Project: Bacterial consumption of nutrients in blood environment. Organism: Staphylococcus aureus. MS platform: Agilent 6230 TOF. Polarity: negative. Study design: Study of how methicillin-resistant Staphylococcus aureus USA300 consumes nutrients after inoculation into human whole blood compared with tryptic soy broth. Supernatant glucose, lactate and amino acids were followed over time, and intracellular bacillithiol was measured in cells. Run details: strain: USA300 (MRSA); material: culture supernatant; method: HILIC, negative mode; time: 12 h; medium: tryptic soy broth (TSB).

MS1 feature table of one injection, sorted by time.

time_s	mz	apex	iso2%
683	1094.575	5.9e3	-
683	1116.560	5.4e3	-
684	676.392	2.8e4	12
684	1096.668	2.4e4	-
684	748.444	1.9e4	-
684	922.553	1.8e4	-
684	640.401	1.2e4	-
684	770.427	1.1e4	-
684	642.325	9.0e3	-
684	447.225	8.1e3	-
684	872.488	5.2e3	-
685	331.112	4.1e4	-
685	350.155	2.5e4	-
685	698.375	1.1e4	-
685	463.257	9.4e3	-
685	239.037	5.7e3	-
686	695.438	4.2e4	-
686	366.213	3.6e4	-
686	520.287	3.5e4	-
686	731.414	1.8e4	43
686	222.048	1.7e4	-
686	579.288	1.2e4	-
686	414.143	1.2e4	-
686	403.126	8.7e3	-
686	753.395	6.3e3	-
686	317.143	6.0e3	-
686	584.322	5.9e3	-
686	271.071	5.4e3	-
686	869.541	5.2e3	-
687	393.219	4.6e4	-
687	290.036	4.6e4	-
687	383.191	4.5e4	-
687	543.309	2.4e4	-
687	401.089	1.8e4	-
687	211.077	1.8e4	-
687	717.419	1.3e4	-
687	565.295	1.3e4	-
687	560.298	1.2e4	-
687	1021.609	6.9e3	-
688	209.080	4.6e4	-
688	369.196	4.2e4	-
688	219.108	2.2e4	-
688	414.259	2.0e4	-
688	385.189	1.7e4	-
688	585.315	1.6e4	-
688	675.383	1.6e4	-
688	437.186	1.4e4	-
688	231.062	9.2e3	-
688	462.220	7.3e3	-
688	718.307	7.1e3	-
688	302.145	7.0e3	-
688	739.401	6.4e3	-
689	338.182	4.2e4	-
689	411.201	2.5e4	-
689	285.101	2.1e4	-
689	661.366	1.7e4	-
689	131.082	1.3e4	-
689	432.291	1.1e4	-
689	323.074	9.6e3	-
689	247.129	8.1e3	-
689	245.058	6.8e3	-
689	587.319	5.8e3	-
689	494.267	5.4e3	-
690	294.157	4.6e4	-
690	633.301	4.4e4	-
690	373.204	3.8e4	-
690	260.124	3.6e4	-
690	688.371	3.5e4	-
690	283.104	3.3e4	-
690	531.278	3.2e4	-
690	368.193	3.0e4	-
690	669.343	2.9e4	-
690	454.300	2.6e4	-
690	394.157	2.5e4	-
690	517.368	2.0e4	-
690	443.209	1.5e4	-
690	355.083	1.3e4	-
690	711.407	1.1e4	-
690	516.228	9.8e3	-
690	403.176	9.5e3	-
690	390.161	9.3e3	-
690	458.295	9.1e3	-
690	374.182	9.0e3	-
690	635.318	7.0e3	-
690	409.213	6.8e3	-
690	562.278	6.3e3	-
690	490.271	6.2e3	-
690	592.303	5.5e3	-
690	589.306	5.2e3	-
691	429.196	4.4e4	-
691	352.197	4.3e4	-
691	444.247	4.1e4	-
691	617.312	3.9e4	20
691	329.217	3.5e4	-
691	343.233	2.7e4	-
691	425.213	2.4e4	-
691	473.219	2.3e4	-
691	459.206	2.3e4	-
691	656.381	2.0e4	-
691	515.315	1.9e4	-
